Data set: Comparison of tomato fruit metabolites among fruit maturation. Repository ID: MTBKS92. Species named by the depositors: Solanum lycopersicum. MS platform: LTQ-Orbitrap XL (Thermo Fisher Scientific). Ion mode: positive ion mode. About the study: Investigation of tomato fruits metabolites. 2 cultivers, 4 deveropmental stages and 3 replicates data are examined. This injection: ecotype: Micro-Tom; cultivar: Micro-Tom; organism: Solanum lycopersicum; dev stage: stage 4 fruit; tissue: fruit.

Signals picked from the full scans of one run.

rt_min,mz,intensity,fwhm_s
20.66,295.097,6.5e4,16
20.66,589.198,5.1e4,7
20.66,657.830,4.2e4,6
20.66,1278.599,4.1e4,6
20.68,814.431,2.2e5,21
20.68,856.062,2.1e5,18
20.68,848.744,1.7e5,18
20.68,815.499,9.6e4,8
20.68,474.182,6.5e4,21
20.68,578.141,5.7e4,12
20.68,1271.748,5.2e4,11
20.68,641.299,5.1e4,17
20.68,652.424,4.9e4,11
20.68,863.881,3.5e4,17
20.71,853.082,2.4e5,14
20.71,869.399,2.3e5,20
20.71,644.297,2.1e5,20
20.71,115.039,1.8e5,23
20.71,645.544,1.7e5,20
20.71,592.371,1.5e5,9
20.71,644.279,1.3e5,13
20.71,856.396,1.3e5,17
20.71,814.529,1.2e5,10
20.71,578.132,1.1e5,6
20.71,849.079,1.0e5,14
20.71,814.368,9.7e4,8
20.71,355.160,9.3e4,14
20.71,578.115,9.2e4,10
20.71,644.371,8.8e4,17
20.71,289.092,8.6e4,26
20.71,472.244,8.6e4,18
20.71,578.056,8.3e4,18
20.71,198.798,8.3e4,14
20.71,1271.436,7.9e4,10
20.71,271.081,7.8e4,23
20.71,814.556,7.6e4,8
20.71,814.538,7.5e4,18
20.71,198.820,7.4e4,10
20.71,644.256,7.0e4,20
20.71,680.032,6.9e4,20
20.71,578.099,6.9e4,11
20.71,644.266,6.8e4,17
20.71,936.516,6.2e4,10
20.71,189.719,6.2e4,24
20.71,1271.768,5.9e4,13
20.71,189.776,5.8e4,15
20.71,189.711,5.5e4,21
20.71,198.795,5.3e4,24
20.71,346.955,5.0e4,23
20.71,1288.915,4.2e4,10
20.71,189.683,3.9e4,8
20.71,189.790,3.8e4,10
20.71,189.695,3.7e4,18
20.73,1138.564,2.9e5,13
20.73,855.393,2.1e5,17
20.73,189.739,1.6e5,11
20.73,317.653,1.4e5,14
20.73,203.615,1.2e5,20
20.73,198.042,1.1e5,13
20.73,644.794,9.5e4,24
20.73,634.394,9.3e4,7
20.73,198.808,8.9e4,10
20.73,189.725,8.9e4,20
20.73,189.747,8.8e4,20
20.73,189.756,8.2e4,18
20.73,309.988,7.9e4,9
20.73,141.513,7.7e4,11
20.73,189.744,7.7e4,23
20.73,189.773,7.5e4,18
20.73,189.753,7.3e4,23
20.73,189.722,7.2e4,21
20.73,189.708,6.9e4,16
20.73,189.764,6.8e4,18
20.73,198.814,6.6e4,21
20.73,189.713,6.3e4,21
20.73,189.767,6.2e4,18
20.73,146.053,6.1e4,24
20.73,679.287,5.8e4,14
20.73,189.781,5.4e4,13
20.73,189.703,5.4e4,18
20.73,189.770,5.3e4,21
20.73,658.020,5.3e4,13
20.73,804.062,5.3e4,14
20.73,189.688,5.3e4,13
20.73,189.698,5.2e4,13
20.73,1042.533,5.2e4,11
20.73,335.724,5.0e4,10
20.73,189.700,4.9e4,17
20.73,307.991,4.3e4,17
20.75,946.501,1.9e5,20
20.75,645.796,1.5e5,21
20.75,189.734,1.4e5,17
20.75,644.841,1.4e5,18
20.75,327.334,1.3e5,6
20.75,317.903,1.1e5,13
20.75,457.128,1.1e5,10
20.75,1270.742,9.4e4,11
20.75,161.080,9.1e4,24
20.75,442.848,8.9e4,23
20.75,133.050,8.7e4,17
20.75,1270.847,8.4e4,11
20.75,189.716,8.1e4,20
20.75,198.811,7.8e4,14
20.75,189.730,7.6e4,23
20.75,737.818,7.3e4,28
20.75,317.778,7.0e4,13
20.75,862.397,6.4e4,24
20.75,189.761,6.3e4,21
20.75,577.753,6.0e4,7
20.75,203.866,6.0e4,17
20.75,189.692,5.8e4,10
20.75,189.706,5.5e4,17
20.75,161.206,5.4e4,23
20.75,295.094,5.2e4,21
20.75,189.672,5.1e4,7
20.75,189.785,5.0e4,13
20.75,108.502,4.8e4,16
20.75,189.779,4.4e4,23
20.75,189.686,4.0e4,10
20.75,555.268,3.7e4,8
20.75,253.071,3.4e4,36
20.78,407.733,2.9e5,21
20.78,241.071,2.6e5,18
20.78,654.785,2.5e5,21
20.78,868.730,2.1e5,18
20.78,647.300,1.9e5,25
20.78,663.769,1.8e5,16
20.78,620.212,1.6e5,23
20.78,637.311,1.3e5,18
20.78,685.769,1.1e5,27
20.78,1271.280,1.0e5,13
20.78,525.286,1.0e5,11
20.78,940.445,9.7e4,8
20.78,577.885,9.6e4,7
20.78,189.742,8.5e4,21
20.78,670.296,8.4e4,28
20.78,870.067,8.1e4,14
20.78,577.874,7.0e4,13
20.78,1277.594,7.0e4,11
20.78,189.750,6.9e4,24
20.78,581.236,6.9e4,21
20.78,967.187,6.3e4,10
20.78,657.327,6.3e4,17
20.78,866.716,6.2e4,17
20.78,577.770,6.1e4,10
20.78,577.895,6.1e4,11
20.78,432.199,5.3e4,16
20.78,223.060,4.8e4,27
20.78,198.045,4.6e4,21
20.78,702.330,4.5e4,18
20.78,189.787,3.4e4,17
20.80,327.323,1.1e5,14
20.80,578.010,6.5e4,17
20.80,626.279,4.4e4,48
20.82,865.044,2.9e5,18
20.82,644.352,1.2e5,23
20.82,1160.578,9.7e4,7
20.82,570.789,9.7e4,21
20.82,540.612,6.5e4,13
20.82,577.996,6.1e4,16
20.82,421.134,5.7e4,18
20.82,414.337,5.5e4,11
20.82,260.085,4.5e4,14
20.85,865.713,2.8e5,20
20.85,869.065,2.4e5,20
20.85,592.384,2.2e5,13
20.85,474.256,2.1e5,18
20.85,431.530,1.8e5,23
20.85,645.295,1.7e5,16
20.85,435.129,1.5e5,14
20.85,641.550,8.0e4,18
20.85,686.271,7.7e4,24
20.85,578.405,7.5e4,17
20.85,641.801,7.4e4,14
20.85,189.727,7.0e4,24
20.85,525.787,6.5e4,11
20.85,430.332,5.9e4,7
20.85,793.389,5.5e4,14
20.85,525.778,4.9e4,21
20.85,644.240,4.8e4,10
20.87,442.180,2.9e5,27
20.87,678.285,2.7e5,17
20.87,644.344,1.3e5,13
20.87,669.794,1.3e5,21
20.87,814.493,1.1e5,14
20.87,644.364,8.7e4,16
20.87,578.026,8.2e4,18
20.87,814.389,7.5e4,8
20.87,327.311,6.9e4,13
20.87,1443.653,6.0e4,7
20.87,852.868,5.8e4,11
20.87,661.767,4.5e4,11
20.87,862.731,4.3e4,11
20.87,644.774,4.3e4,14
20.87,644.401,4.3e4,16
20.87,747.821,4.1e4,13
20.87,875.391,3.7e4,6
20.89,670.788,2.0e5,23
20.89,1034.553,1.2e5,13
20.89,678.786,8.3e4,23
20.89,574.374,8.1e4,16
20.89,443.182,5.1e4,24
20.89,577.916,5.0e4,16
20.92,431.864,1.3e5,27
20.92,198.805,1.0e5,17
20.92,920.326,9.8e4,11
20.92,1442.983,7.9e4,8
20.92,1443.318,5.6e4,8
20.92,497.211,5.3e4,32
20.92,578.092,5.0e4,11
20.92,579.408,4.1e4,8
20.92,644.882,3.8e4,10
20.94,437.190,2.3e5,23
20.94,647.786,1.1e5,27
20.94,608.898,1.1e5,7
20.94,915.852,8.2e4,6
20.94,1037.421,8.1e4,7
20.94,667.793,8.1e4,28
20.94,578.064,5.7e4,10
20.94,1037.756,5.4e4,8
20.94,198.046,5.1e4,10
20.94,578.168,4.5e4,16
20.94,1118.448,4.2e4,6
20.94,255.159,3.7e4,40
20.96,949.261,2.7e5,8
20.96,692.312,1.3e5,8
20.96,355.102,1.0e5,10
20.96,327.342,6.2e4,9
20.96,738.319,4.8e4,17
20.96,109.028,4.3e4,26
20.96,327.335,4.0e4,10
20.96,644.784,4.0e4,7
20.99,163.039,1.5e5,12
20.99,1050.288,9.8e4,7
20.99,534.161,8.6e4,10
20.99,1160.949,6.2e4,7
20.99,912.844,5.4e4,7
20.99,100.265,4.8e4,9
20.99,1170.085,4.7e4,6
20.99,1033.261,4.5e4,7
20.99,100.321,4.2e4,7
20.99,916.354,4.2e4,6
21.01,543.296,1.9e5,12
21.01,1068.559,1.6e5,12
21.01,612.411,1.4e5,14
21.01,444.751,7.1e4,20
21.01,450.358,4.5e4,15
21.06,548.307,6.4e4,12
21.09,1032.538,7.6e4,10
21.09,1120.729,4.0e4,32
21.09,710.341,3.5e4,10
21.09,362.217,3.5e4,33
21.11,731.328,4.9e4,11
21.11,198.807,3.9e4,14
21.11,248.113,3.5e4,143
21.14,666.385,1.3e5,11
21.14,1284.586,9.7e4,11
21.14,610.395,9.2e4,13
21.14,534.248,7.9e4,11
21.14,235.184,4.7e4,10
21.17,570.283,3.0e5,10
21.17,1240.596,1.2e5,11
21.17,539.775,8.0e4,11
21.17,542.288,6.3e4,11
21.17,620.801,6.2e4,10
21.17,840.338,3.6e4,15
21.20,549.296,1.7e5,9
21.20,567.255,7.0e4,13
21.22,624.411,1.3e5,9
21.22,1080.559,9.6e4,11
21.22,670.416,8.8e4,12
21.25,832.469,2.4e5,12
21.25,388.175,1.2e5,17
21.25,839.335,7.8e4,18
21.25,679.297,5.9e4,9
21.25,858.377,3.9e4,7
21.25,551.232,3.5e4,13
21.27,638.320,8.2e4,17
21.27,857.345,7.5e4,15
21.30,663.192,3.7e4,10
21.32,550.228,8.7e4,16
21.32,968.506,4.6e4,10
21.32,680.219,4.2e4,10
21.34,541.281,5.0e4,11
21.37,1123.678,4.7e4,14
21.37,608.379,3.5e4,15
21.39,482.285,4.4e4,32
21.45,1020.298,9.9e4,12
21.45,516.207,4.9e4,11
21.45,918.318,4.3e4,21
21.47,918.407,1.1e5,6
21.47,577.802,3.8e4,10
21.47,969.904,3.4e4,16
21.50,919.462,1.9e5,14
21.50,594.378,1.1e5,12
21.50,201.127,4.4e4,10
21.50,595.380,3.9e4,14
21.50,499.181,3.4e4,11
21.52,198.814,7.5e4,15
21.52,919.667,5.2e4,10
21.52,918.241,5.2e4,11
21.52,327.336,5.2e4,6
21.52,504.332,5.1e4,11
21.52,189.745,4.7e4,20
21.52,919.641,4.3e4,14
21.54,570.283,3.0e5,9
21.54,579.289,2.9e5,9
21.54,229.627,1.9e5,16
21.54,229.878,9.5e4,16
21.54,918.295,7.2e4,10
21.54,577.851,5.7e4,10
21.54,577.785,5.3e4,7
21.54,189.734,5.0e4,15
21.54,925.002,4.7e4,14
21.54,1140.543,4.7e4,7
21.54,189.727,4.4e4,12
21.54,577.869,4.4e4,6
21.54,189.752,4.2e4,24
21.54,472.243,4.2e4,17
21.54,918.256,4.2e4,9
21.54,912.076,4.1e4,15
21.54,189.741,4.1e4,19
21.54,189.755,3.9e4,17
21.54,919.654,3.9e4,16
21.54,189.748,3.9e4,20
21.54,253.071,3.7e4,24
21.54,918.809,3.7e4,14
21.54,189.720,3.7e4,20
21.54,189.713,3.5e4,15
21.54,468.280,3.5e4,9
21.54,189.724,3.4e4,25
21.54,189.759,3.4e4,22
21.54,918.875,3.4e4,12
21.56,919.537,3.0e5,10
21.56,666.385,3.0e5,10
21.56,470.747,2.6e5,16
21.56,297.704,2.1e5,14
21.56,487.166,1.8e5,14
21.56,521.129,1.2e5,10
21.56,102.391,8.6e4,12
21.56,198.810,6.2e4,12
21.56,684.396,6.0e4,11
21.56,148.600,5.5e4,12
21.56,918.710,5.0e4,11
21.56,493.744,4.6e4,12
21.56,918.282,4.6e4,10
21.56,578.005,4.1e4,16
21.56,577.904,3.8e4,25
21.56,918.266,3.6e4,17
21.56,494.738,3.6e4,14
21.56,918.797,3.4e4,16
21.58,919.008,2.8e5,11
21.58,918.567,2.4e5,10
21.58,486.212,2.1e5,11
21.58,918.435,1.9e5,9
21.58,481.739,1.6e5,12
21.58,918.591,1.5e5,11
21.58,501.733,1.5e5,12
21.58,918.417,1.3e5,17
21.58,289.092,1.3e5,16
21.58,271.081,1.1e5,14
21.58,918.608,1.0e5,21
21.58,319.489,1.0e5,14
21.58,471.736,5.8e4,12
21.58,577.983,3.4e4,14
21.60,918.556,2.1e5,15
21.60,459.756,1.9e5,12
21.60,784.448,6.2e4,11
21.60,629.315,6.0e4,10
21.60,1012.512,3.8e4,10
21.60,509.718,3.8e4,14
21.62,478.734,2.9e5,24
21.62,650.390,9.2e4,10
21.62,327.323,8.4e4,9
21.62,643.312,6.6e4,10
21.62,577.950,5.5e4,10
21.62,1152.680,4.9e4,21
21.62,597.181,4.2e4,9
21.62,918.204,3.7e4,16
21.62,577.995,3.5e4,14
21.64,918.341,6.2e4,12
21.64,812.443,5.1e4,11
21.64,577.916,5.0e4,5
21.64,577.883,3.4e4,14
21.64,919.380,3.4e4,6
21.66,919.251,2.6e5,10
21.66,198.816,5.1e4,17
21.68,1020.298,1.1e5,10
21.68,198.097,7.0e4,211
21.68,819.415,7.0e4,225
21.68,1003.272,6.3e4,10
21.68,562.286,4.6e4,11
21.68,191.143,3.9e4,13
21.70,439.196,6.4e4,13
21.70,891.495,4.7e4,9
21.70,918.393,4.5e4,5
21.70,920.438,3.7e4,14
21.72,682.839,8.6e4,6
21.72,251.034,4.0e4,180
21.72,195.123,3.6e4,114
